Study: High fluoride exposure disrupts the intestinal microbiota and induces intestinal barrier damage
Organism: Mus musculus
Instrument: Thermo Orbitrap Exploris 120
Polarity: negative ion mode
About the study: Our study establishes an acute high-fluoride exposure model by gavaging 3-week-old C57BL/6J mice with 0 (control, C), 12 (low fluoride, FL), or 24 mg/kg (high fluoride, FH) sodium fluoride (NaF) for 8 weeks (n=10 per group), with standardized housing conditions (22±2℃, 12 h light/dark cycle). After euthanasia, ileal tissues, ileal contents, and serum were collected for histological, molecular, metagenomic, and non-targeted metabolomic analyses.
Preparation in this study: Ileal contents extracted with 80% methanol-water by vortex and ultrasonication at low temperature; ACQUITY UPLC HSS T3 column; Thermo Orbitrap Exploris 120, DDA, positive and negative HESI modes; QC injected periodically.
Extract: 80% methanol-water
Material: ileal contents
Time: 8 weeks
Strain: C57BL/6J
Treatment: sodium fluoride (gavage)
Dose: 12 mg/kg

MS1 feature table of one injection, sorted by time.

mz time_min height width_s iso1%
540.2989 4.64 7.3e5 3 -
506.3478 4.64 7.1e5 2 -
517.2819 4.64 6.7e5 5 -
463.3054 4.64 6.5e5 1 -
503.2996 4.64 6.4e5 2 -
439.2690 4.64 6.3e5 2 -
511.3029 4.64 5.8e5 4 -
555.3512 4.64 5.5e5 2 -
135.8945 4.64 5.2e5 2 -
587.1615 4.64 4.9e5 1 -
450.2565 4.64 4.1e5 1 -
429.1573 4.64 3.6e5 2 -
192.9284 4.64 3.4e5 1 -
661.2749 4.64 1.1e6 18 25
199.8046 4.64 9.2e5 2 -
279.7664 4.64 6.7e5 1 -
277.7695 4.64 6.4e5 1 -
305.1239 4.64 6.1e5 2 -
489.3196 4.64 4.7e5 1 -
214.8588 4.64 4.2e5 3 -
571.2894 4.64 4.0e5 3 -
499.7516 4.65 2.8e6 1 40
877.5113 4.65 1.9e6 1 62
491.7545 4.65 4.5e5 1 -
847.5115 4.65 2.6e6 1 50
833.5158 4.65 1.6e6 1 -
468.2592 4.65 1.6e6 3 40
937.5688 4.65 1.2e6 2 54
871.5832 4.65 1.2e6 2 -
893.5736 4.65 1.1e6 3 -
704.3976 4.65 1.0e6 4 -
112.8184 4.65 6.0e5 3 -
594.3619 4.65 5.7e5 4 -
904.5582 4.65 4.0e5 2 -
90.1695 4.66 2.0e6 2 -
891.5604 4.66 1.1e6 1 71
931.4834 4.66 7.8e5 4 -
102.9318 4.66 7.5e5 5 -
101.3169 4.66 6.0e5 1 -
132.9231 4.67 2.8e6 3 -
203.3898 4.67 7.7e5 3 -
894.5790 4.67 7.0e5 3 -
503.1944 4.67 6.2e5 3 -
203.6406 4.67 5.6e5 2 -
877.5829 4.67 2.3e6 2 47
703.8941 4.67 2.0e6 4 -
485.2900 4.67 1.2e6 3 -
90.3930 4.68 2.4e6 3 -
879.5963 4.68 2.2e6 3 71
696.9042 4.68 6.5e5 3 -
203.3842 4.68 5.4e5 2 -
90.6750 4.68 1.7e6 2 -
704.9009 4.68 1.6e6 4 94
90.8422 4.68 1.4e6 3 -
611.4224 4.68 1.0e6 2 -
113.3224 4.68 9.3e5 3 -
960.6179 4.68 9.1e5 3 82
397.1680 4.68 6.8e5 12 -
203.8935 4.68 5.5e5 2 -
527.2187 4.69 1.1e6 4 -
908.0375 4.69 8.0e5 4 -
836.5342 4.69 7.0e5 4 -
855.0715 4.69 6.7e5 2 103
831.5591 4.69 5.3e5 3 -
523.2204 4.69 4.5e5 2 -
470.2750 4.69 2.2e6 4 -
466.2260 4.69 1.3e6 4 -
509.2090 4.69 1.2e6 3 -
962.6339 4.69 1.2e6 3 62
911.5003 4.69 1.1e6 3 -
454.2463 4.69 9.0e5 3 -
453.5407 4.69 5.4e5 3 -
939.5840 4.70 1.2e6 4 63
873.5913 4.70 9.1e5 4 -
643.4024 4.70 5.4e5 2 -
327.2169 4.70 1.3e6 3 -
933.4994 4.70 1.3e6 3 87
835.5316 4.70 1.1e6 5 -
837.5472 4.70 1.1e6 3 49
530.2862 4.70 6.9e5 6 -
409.1892 4.70 4.3e5 3 -
496.2728 4.70 4.2e5 6 -
809.5193 4.71 2.4e6 2 42
475.2665 4.71 1.2e6 3 -
957.5031 4.71 1.2e6 2 65
514.2840 4.71 7.9e5 12 -
552.3308 4.71 4.6e5 2 -
594.2117 4.71 3.8e5 2 -
634.3044 4.71 1.6e6 6 42
503.3010 4.71 7.9e5 6 -
492.7617 4.71 7.2e5 1 -
501.7610 4.71 5.9e5 3 -
607.1292 4.71 4.9e5 2 -
917.4891 4.71 4.9e5 2 -
929.6520 4.71 3.9e5 1 -
511.3268 4.71 3.9e5 2 -
517.2800 4.71 3.3e5 3 -
285.2065 4.72 9.6e5 2 -
555.2112 4.72 9.4e5 3 -
439.2243 4.72 8.1e5 2 -
423.2739 4.72 5.5e5 4 -
467.2100 4.72 1.0e6 6 -
505.3155 4.72 5.5e5 3 -
521.1837 4.72 5.5e5 2 -
549.3067 4.72 4.2e5 2 -
510.2891 4.72 3.6e5 5 -
693.2835 4.72 3.4e5 2 -
221.5865 4.72 3.3e5 10 -
489.3213 4.73 7.3e5 3 -
465.3211 4.73 5.6e5 4 -
501.2850 4.73 1.2e6 3 34
297.6144 4.73 8.6e5 8 -
513.2882 4.73 5.8e5 11 -
481.3161 4.73 4.1e5 3 -
311.1680 4.73 3.8e5 10 -
504.3040 4.73 3.2e5 2 -
377.1994 4.74 2.8e6 6 -
654.2728 4.74 1.4e6 2 50
377.2321 4.74 9.7e5 6 28
431.2427 4.74 3.6e5 2 -
881.6034 4.74 3.2e5 3 -
329.2326 4.75 1.7e6 6 -
571.2360 4.75 1.0e6 3 38
485.3263 4.75 7.3e5 3 41
594.2402 4.75 7.1e5 11 -
253.1440 4.75 7.1e5 2 -
933.4664 4.75 6.3e5 3 51
877.5818 4.75 2.5e6 2 56
553.1933 4.75 9.0e5 4 29
500.2534 4.75 6.2e5 3 -
214.8589 4.75 5.5e5 11 -
605.1140 4.75 4.5e5 3 48
111.0197 4.75 3.7e5 11 -
467.3109 4.75 3.5e5 4 -
879.5965 4.76 1.8e6 3 46
499.2703 4.76 3.7e5 3 -
461.2898 4.76 3.3e5 5 -
543.2984 4.76 1.2e6 3 32
349.2140 4.76 8.4e5 2 -
413.1630 4.76 6.2e5 3 25
231.9312 4.76 5.9e5 17 -
909.6083 4.76 5.0e5 3 -
316.6319 4.76 4.2e5 8 -
571.2906 4.76 3.8e5 11 -
330.2362 4.76 3.6e5 4 -
627.3523 4.77 2.1e6 2 38
629.3683 4.77 2.0e6 2 40
507.2056 4.77 1.7e6 3 -
691.2682 4.77 7.9e5 2 39
907.5936 4.77 7.9e5 2 42
721.5240 4.77 6.0e5 2 61
353.2323 4.77 5.1e5 5 -
90.3954 4.77 4.7e5 3 -
719.5089 4.77 4.5e5 3 63
439.1789 4.77 4.2e5 6 -
181.0714 4.77 3.6e5 10 -
599.2304 4.77 3.5e5 2 36
999.6278 4.77 3.3e5 3 -
378.2029 4.77 6.1e5 6 -
277.7695 4.77 6.1e5 8 -
279.7664 4.77 6.0e5 11 -
425.2899 4.77 4.8e5 2 -
153.8682 4.77 4.6e5 8 -
236.0718 4.77 3.9e5 5 -
627.3198 4.77 3.4e5 2 49
499.3084 4.77 1.4e6 3 40
128.0099 4.77 8.2e5 11 -
829.5452 4.77 5.2e5 3 45
393.2639 4.77 3.7e5 2 -
321.0066 4.77 3.2e5 2 -
765.4411 4.78 2.3e6 3 44
372.1841 4.78 1.3e6 7 -
439.2693 4.78 5.7e5 2 32
543.2626 4.78 5.5e5 8 -
317.6399 4.78 4.6e5 9 -
521.1835 4.78 4.4e5 2 -
631.2412 4.78 3.3e5 1 -
421.2584 4.78 1.6e6 3 26
620.2885 4.78 1.3e6 2 39
563.2310 4.78 1.3e6 2 41
871.5892 4.78 1.1e6 2 45
869.5767 4.78 6.6e5 2 69
928.6507 4.78 5.0e5 2 57
459.2954 4.78 3.5e5 2 -
199.8046 4.79 9.2e5 10 -
572.2894 4.79 6.0e5 3 32
394.1685 4.79 3.7e5 5 -
469.2798 4.79 1.8e6 3 -
492.2263 4.79 6.8e5 4 -
545.3127 4.79 4.1e5 6 -
373.1875 4.79 3.5e5 6 -
962.6342 4.80 1.4e6 2 50
960.6192 4.80 1.3e6 2 63
305.1240 4.80 1.3e6 11 -
295.6085 4.80 9.0e5 11 -
881.6118 4.80 6.8e5 2 47
590.3246 4.80 6.8e5 2 -
526.2553 4.80 6.1e5 6 -
251.0921 4.80 4.7e5 3 -
503.3368 4.80 4.6e5 4 40
